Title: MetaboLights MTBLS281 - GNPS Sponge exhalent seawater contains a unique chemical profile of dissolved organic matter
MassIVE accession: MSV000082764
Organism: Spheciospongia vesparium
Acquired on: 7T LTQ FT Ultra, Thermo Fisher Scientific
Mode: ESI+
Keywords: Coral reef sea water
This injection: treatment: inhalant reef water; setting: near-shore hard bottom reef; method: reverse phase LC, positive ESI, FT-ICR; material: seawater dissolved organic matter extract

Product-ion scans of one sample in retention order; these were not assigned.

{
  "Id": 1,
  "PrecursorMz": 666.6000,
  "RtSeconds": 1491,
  "peak_list": [[397.3355,644],[480.4314,579],[539.1097,781],[615.6089,793],[622.1507,569],[623.1589,959],[630.3654,574],[639.3194,482],[648.0154,519],[648.9786,1000]]
}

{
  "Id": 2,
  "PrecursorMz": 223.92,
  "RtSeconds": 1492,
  "peak_list": [[164.1705,213],[164.9537,346],[177.0940,378],[178.1075,255],[179.1461,209],[181.0058,159],[182.8200,918],[196.0404,211],[205.0797,1000],[205.9866,876]]
}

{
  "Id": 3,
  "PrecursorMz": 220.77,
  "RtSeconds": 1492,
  "peak_list": [[175.0681,197],[176.1022,210],[176.9688,219],[178.0328,306],[179.1138,240],[191.9995,269],[192.8983,165],[202.1027,736],[203.0966,1000],[204.1065,446]]
}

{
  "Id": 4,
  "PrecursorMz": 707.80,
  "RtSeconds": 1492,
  "peak_list": [[507.3914,1000],[533.6059,346],[548.1739,604],[557.1732,373],[648.3045,461],[649.5341,548],[663.2098,724],[671.7156,366],[689.1937,902],[690.1553,632]]
}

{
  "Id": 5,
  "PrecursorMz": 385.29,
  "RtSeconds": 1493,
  "peak_list": [[269.0933,54],[303.3510,65],[339.1881,99],[341.2970,61],[349.1774,923],[358.3180,51],[367.0774,277],[367.8131,52],[368.3334,75],[385.2913,1000]]
}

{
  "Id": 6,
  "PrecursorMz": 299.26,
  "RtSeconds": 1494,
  "peak_list": [[227.2811,55],[241.1165,81],[253.1774,53],[255.2438,66],[257.0808,108],[263.1936,76],[271.0078,116],[272.3010,48],[281.1306,1000],[282.1216,79]]
}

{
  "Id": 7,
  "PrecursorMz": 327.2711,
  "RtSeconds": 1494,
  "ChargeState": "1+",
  "peak_list": [[160.1187,60],[227.1328,49],[254.1743,50],[281.0702,99],[282.3020,43],[282.9243,50],[284.0674,93],[299.2265,89],[309.1781,1000],[310.2146,199]]
}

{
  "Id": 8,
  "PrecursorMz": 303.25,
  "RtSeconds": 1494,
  "peak_list": [[229.1396,51],[243.2719,42],[245.0836,35],[257.1455,42],[259.1989,34],[261.1258,40],[271.2760,35],[275.2754,52],[285.2153,1000],[286.0721,93]]
}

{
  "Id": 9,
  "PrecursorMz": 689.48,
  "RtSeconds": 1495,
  "peak_list": [[560.1462,559],[602.2104,522],[607.3596,890],[617.0637,720],[630.0651,756],[643.0214,768],[645.9066,543],[670.7997,1000],[671.3948,803],[681.1456,748]]
}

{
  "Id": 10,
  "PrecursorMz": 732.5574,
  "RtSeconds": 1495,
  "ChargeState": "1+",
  "peak_list": [[355.7699,314],[371.3425,289],[436.1743,263],[562.9185,252],[604.1792,551],[605.9916,255],[611.2561,372],[619.0377,413],[671.7272,364],[715.4066,1000]]
}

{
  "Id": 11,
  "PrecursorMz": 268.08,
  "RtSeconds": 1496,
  "peak_list": [[193.9538,1000],[208.1052,40],[210.0589,25],[222.0410,28],[224.1115,23],[226.9359,52],[240.2142,25],[249.1185,39],[250.0767,125],[251.0819,34]]
}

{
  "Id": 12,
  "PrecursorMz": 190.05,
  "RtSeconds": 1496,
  "peak_list": [[108.0813,242],[119.8534,168],[143.9937,189],[148.1622,600],[149.0674,1000],[162.0872,431],[168.8569,221],[171.9699,666],[173.0394,343],[174.9870,256]]
}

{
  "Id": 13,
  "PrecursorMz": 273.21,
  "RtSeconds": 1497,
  "peak_list": [[185.0950,61],[199.0180,420],[214.1242,65],[217.0528,129],[241.0445,1000],[245.1345,103],[255.0487,309],[256.0972,77],[258.2955,67],[259.0496,99]]
}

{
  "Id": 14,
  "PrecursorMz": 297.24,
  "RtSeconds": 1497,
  "peak_list": [[238.1333,112],[241.1975,98],[251.1767,198],[253.0551,132],[255.1423,104],[260.9829,89],[269.1805,229],[279.1636,1000],[280.1215,194],[281.1306,90]]
}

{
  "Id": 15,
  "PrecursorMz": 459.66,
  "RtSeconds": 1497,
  "peak_list": [[231.2576,118],[343.1872,159],[387.7191,214],[391.2195,187],[397.3886,133],[401.2175,135],[414.9363,214],[423.1856,172],[441.1984,925],[442.2325,1000]]
}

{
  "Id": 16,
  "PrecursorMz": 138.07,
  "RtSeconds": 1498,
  "peak_list": [[81.9714,22],[95.1081,78],[95.9683,1000],[96.8810,282],[109.0322,52],[109.9988,394],[110.8637,110],[121.0389,59],[122.0354,29],[123.0493,59]]
}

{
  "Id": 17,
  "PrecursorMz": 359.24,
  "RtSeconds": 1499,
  "peak_list": [[232.1388,138],[245.1906,166],[299.3508,173],[304.2557,185],[316.2932,138],[317.2360,121],[323.1548,257],[326.9489,214],[341.1581,1000],[341.9929,507]]
}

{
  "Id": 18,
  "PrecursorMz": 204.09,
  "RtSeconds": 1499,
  "peak_list": [[122.0616,40],[126.0602,584],[137.9727,101],[162.0641,82],[162.9073,38],[167.8988,311],[176.0342,114],[186.0072,1000],[187.1536,82],[189.1301,201]]
}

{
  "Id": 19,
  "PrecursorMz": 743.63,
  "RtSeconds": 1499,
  "peak_list": [[447.3701,486],[606.7559,427],[681.9894,444],[686.3363,606],[699.3635,844],[700.6024,900],[707.0573,587],[716.8429,483],[725.4534,1000],[726.3748,575]]
}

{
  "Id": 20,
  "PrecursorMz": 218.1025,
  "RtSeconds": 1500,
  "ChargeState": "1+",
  "peak_list": [[125.9752,304],[148.1448,202],[162.0904,154],[167.9640,526],[176.0693,489],[176.9986,392],[185.9058,301],[190.0858,401],[199.9746,1000],[201.1013,303]]
}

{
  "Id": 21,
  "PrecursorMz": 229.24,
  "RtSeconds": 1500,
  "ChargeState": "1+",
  "peak_list": [[87.9659,134],[102.0440,139],[147.0370,129],[169.1900,105],[186.9264,225],[200.1695,143],[200.9639,186],[202.0914,118],[211.0604,1000],[212.1018,427]]
}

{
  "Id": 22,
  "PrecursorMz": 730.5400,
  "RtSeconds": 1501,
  "peak_list": [[446.3901,394],[532.8707,512],[589.3730,415],[615.1254,413],[649.7847,427],[684.7180,517],[698.3386,638],[703.7220,422],[711.9813,1000],[718.4006,632]]
}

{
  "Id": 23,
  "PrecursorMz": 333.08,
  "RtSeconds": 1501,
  "peak_list": [[274.2485,125],[275.1963,160],[288.1521,207],[289.1201,246],[297.1557,241],[303.1736,195],[305.1498,317],[314.2021,155],[315.0904,1000],[316.2346,217]]
}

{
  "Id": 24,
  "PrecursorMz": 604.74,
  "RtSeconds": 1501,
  "peak_list": [[397.3817,343],[475.0942,652],[489.2279,664],[545.3749,420],[547.2352,341],[560.1033,445],[561.1986,779],[576.3494,421],[585.9216,562],[587.2778,1000]]
}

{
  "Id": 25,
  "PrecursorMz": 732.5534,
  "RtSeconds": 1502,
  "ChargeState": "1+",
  "peak_list": [[343.2322,127],[459.3396,192],[529.3421,201],[586.2587,198],[646.7756,246],[652.3305,126],[685.0811,165],[686.5570,145],[714.1589,1000],[715.0956,245]]
}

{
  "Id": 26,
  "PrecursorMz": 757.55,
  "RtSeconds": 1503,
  "peak_list": [[455.2385,409],[545.1456,494],[573.8535,295],[598.0993,429],[609.4763,322],[637.1426,748],[648.5353,323],[701.3216,304],[739.1260,1000],[740.2761,304]]
}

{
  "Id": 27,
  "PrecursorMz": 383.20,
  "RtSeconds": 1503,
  "peak_list": [[197.0719,212],[267.0806,396],[309.1491,200],[327.2156,938],[337.0521,329],[342.0681,144],[353.2638,164],[355.2324,177],[365.2032,1000],[365.8970,175]]
}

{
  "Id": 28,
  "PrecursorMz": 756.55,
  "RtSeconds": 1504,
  "peak_list": [[450.2645,372],[478.3327,622],[575.2545,351],[582.3191,364],[620.5089,339],[628.6092,582],[712.0618,592],[721.0927,337],[738.0311,920],[738.7400,1000]]
}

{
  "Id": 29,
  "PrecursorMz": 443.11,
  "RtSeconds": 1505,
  "peak_list": [[185.1679,221],[237.2214,259],[255.1911,1000],[279.2612,322],[297.1426,505],[315.2750,482],[399.3925,294],[424.3176,513],[425.1358,939],[426.2446,348]]
}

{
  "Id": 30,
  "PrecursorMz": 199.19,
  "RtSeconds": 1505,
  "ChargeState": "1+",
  "peak_list": [[68.9824,241],[81.8888,246],[82.9234,316],[95.9875,192],[98.0737,199],[108.0998,188],[121.9936,217],[171.1343,233],[178.1661,227],[181.0757,1000]]
}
